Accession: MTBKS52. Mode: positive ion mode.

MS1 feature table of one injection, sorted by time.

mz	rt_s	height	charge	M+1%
523.493	1045	4.4e1	-	-
691.672	1045	4.1e1	-	-
732.706	1045	3.6e1	-	-
838.819	1045	3.4e1	-	-
756.715	1045	2.8e1	-	-
665.654	1046	6.7e1	-	-
611.618	1046	6.4e1	-	-
661.635	1046	6.2e1	-	-
671.618	1046	4.6e1	-	-
506.451	1046	4.3e1	-	-
518.466	1046	3.7e1	-	-
355.278	1046	2.3e1	-	-
651.860	1046	1.8e1	-	-
170.093	1046	1.5e1	-	-
1042.793	1046	2.3e1	-	-
628.560	1047	7.5e1	-	-
641.561	1047	5.2e1	-	-
701.648	1047	3.9e1	-	-
243.943	1047	2.3e1	-	-
603.553	1047	7.0e1	-	-
589.532	1047	6.6e1	-	-
612.534	1047	4.6e1	-	-
494.455	1047	4.2e1	-	-
511.484	1047	3.7e1	-	-
725.648	1047	2.7e1	-	-
611.500	1047	2.7e1	-	-
486.490	1047	2.5e1	-	-
766.717	1047	2.3e1	-	-
503.426	1047	2.0e1	-	-
560.498	1048	7.3e1	-	-
413.264	1048	5.9e1	-	-
625.622	1048	5.5e1	-	-
705.674	1048	4.8e1	-	-
655.567	1048	4.0e1	-	-
556.579	1048	3.8e1	-	-
906.799	1048	3.2e1	-	-
704.671	1048	6.2e1	-	-
702.847	1048	5.9e1	-	-
157.081	1048	5.4e1	-	-
770.830	1048	4.8e1	-	-
563.533	1048	4.4e1	-	-
482.456	1048	3.2e1	-	-
667.560	1048	2.6e1	-	-
609.600	1049	7.9e1	-	-
581.566	1049	7.5e1	-	-
651.643	1049	7.2e1	-	-
666.673	1049	6.5e1	-	-
721.567	1049	5.6e1	-	-
496.474	1049	4.8e1	-	-
556.562	1049	4.6e1	-	-
500.509	1049	2.6e1	-	-
665.522	1049	2.3e1	-	-
681.714	1049	2.2e1	-	-
1013.795	1049	1.5e1	-	-
684.614	1049	5.9e1	-	-
508.475	1049	5.5e1	-	-
615.544	1049	5.5e1	-	-
539.526	1049	5.1e1	-	-
698.649	1049	4.7e1	-	-
689.508	1049	4.1e1	-	-
653.654	1049	4.1e1	-	-
573.495	1049	4.1e1	-	-
693.705	1049	3.7e1	-	-
129.990	1049	3.5e1	-	-
480.446	1049	3.5e1	-	-
401.933	1049	3.0e1	-	-
617.560	1050	7.8e1	-	-
700.652	1050	5.8e1	-	-
718.705	1050	5.2e1	-	-
745.717	1050	2.7e1	-	-
637.632	1050	6.9e1	-	-
534.486	1050	6.8e1	-	-
115.083	1050	6.2e1	-	-
670.620	1050	6.0e1	-	-
520.475	1050	5.9e1	-	-
714.661	1050	4.8e1	1	73
675.633	1050	4.8e1	-	-
129.985	1050	3.2e1	-	-
511.494	1050	2.9e1	-	-
614.549	1051	7.0e1	-	-
522.487	1051	7.0e1	-	-
547.487	1051	4.6e1	-	-
587.509	1051	4.6e1	-	-
742.482	1051	4.5e1	-	-
478.421	1051	2.7e1	-	-
476.411	1051	1.5e1	-	-
826.802	1051	1.5e1	-	-
628.565	1051	7.5e1	-	-
688.649	1051	7.1e1	-	-
670.610	1051	6.9e1	-	-
574.526	1051	6.8e1	-	-
706.705	1051	5.3e1	-	-
541.541	1051	3.3e1	-	-
642.570	1052	6.8e1	-	-
600.533	1052	5.4e1	-	-
657.588	1052	5.2e1	-	-
558.476	1052	4.9e1	-	-
685.641	1052	3.9e1	-	-
711.641	1052	2.6e1	-	-
613.630	1052	1.9e1	-	-
560.503	1052	7.5e1	-	-
686.632	1052	6.7e1	-	-
642.579	1052	6.7e1	-	-
558.487	1052	4.8e1	-	-
742.688	1052	3.2e1	-	-
443.319	1052	2.5e1	-	-
543.451	1052	2.3e1	-	-
761.731	1052	2.1e1	-	-
532.467	1053	4.9e1	-	-
572.501	1053	4.8e1	-	-
673.624	1053	4.7e1	-	-
557.447	1053	4.3e1	-	-
694.481	1053	3.6e1	-	-
484.474	1053	3.0e1	-	-
1110.752	1053	1.5e1	-	-
553.533	1053	6.2e1	-	-
537.501	1053	5.6e1	-	-
684.629	1053	5.1e1	-	-
506.460	1053	3.9e1	-	-
736.715	1053	3.0e1	-	-
945.782	1053	1.7e1	-	-
704.688	1054	6.4e1	-	-
661.634	1054	6.2e1	-	-
469.919	1054	4.7e1	-	-
555.555	1054	4.6e1	-	-
703.673	1054	4.1e1	-	-
535.493	1054	3.9e1	-	-
601.514	1054	7.1e1	-	-
589.522	1054	5.5e1	-	-
615.540	1054	5.0e1	-	-
561.490	1054	4.8e1	-	-
496.478	1054	4.4e1	-	-
708.718	1054	3.7e1	-	-
497.477	1054	2.6e1	-	-
571.484	1055	3.7e1	-	-
720.716	1055	3.3e1	-	-
186.143	1055	1.9e1	-	-
201.224	1055	2.9e1	-	-
542.558	1055	2.7e1	-	-
597.471	1055	1.7e1	-	-
100.110	1056	5.8e1	-	-
802.781	1056	5.3e1	-	-
679.683	1056	4.2e1	-	-
406.321	1056	3.6e1	-	-
787.805	1056	3.2e1	-	-
639.547	1056	2.9e1	-	-
530.834	1056	2.6e1	-	-
802.770	1056	5.0e1	-	-
653.664	1056	4.5e1	-	-
544.483	1056	2.7e1	-	-
505.438	1056	2.1e1	-	-
515.874	1057	2.2e1	-	-
503.424	1057	2.2e1	-	-
666.805	1057	3.9e1	-	-
938.730	1057	3.7e1	-	-
401.932	1057	3.4e1	-	-
719.838	1057	3.1e1	-	-
506.451	1057	2.9e1	-	-
484.472	1057	2.9e1	-	-
819.761	1057	1.7e1	-	-
1042.791	1058	6.5e1	-	-
658.617	1058	6.0e1	-	-
525.506	1058	4.3e1	-	-
799.150	1058	3.9e1	-	-
787.830	1058	3.5e1	-	-
105.952	1058	3.0e1	-	-
547.494	1058	3.0e1	-	-
742.692	1058	2.8e1	-	-
638.633	1058	7.3e1	-	-
686.626	1058	6.0e1	-	-
670.602	1058	5.9e1	-	-
524.499	1058	5.5e1	-	-
560.508	1058	5.4e1	-	-
597.590	1058	5.0e1	-	-
583.586	1058	4.3e1	-	-
532.467	1058	4.1e1	-	-
447.895	1058	3.6e1	-	-
741.855	1058	3.6e1	-	-
1246.732	1058	3.5e1	-	-
669.588	1058	3.3e1	-	-
1074.726	1058	3.1e1	-	-
740.684	1058	3.0e1	-	-
556.580	1058	2.8e1	-	-
1008.772	1058	2.3e1	-	-
227.956	1058	1.7e1	-	-
569.569	1059	4.8e1	-	-
1314.704	1059	4.5e1	-	-
1178.754	1059	4.3e1	-	-
870.753	1059	4.0e1	-	-
877.828	1059	3.8e1	-	-
613.519	1059	3.6e1	-	-
498.493	1059	3.4e1	-	-
531.447	1059	2.7e1	-	-
527.516	1059	2.7e1	-	-
855.802	1059	2.5e1	-	-
326.867	1059	2.3e1	-	-
1450.681	1059	2.2e1	-	-
1382.701	1059	2.0e1	-	-
1110.768	1059	6.3e1	-	-
684.618	1059	5.1e1	-	-
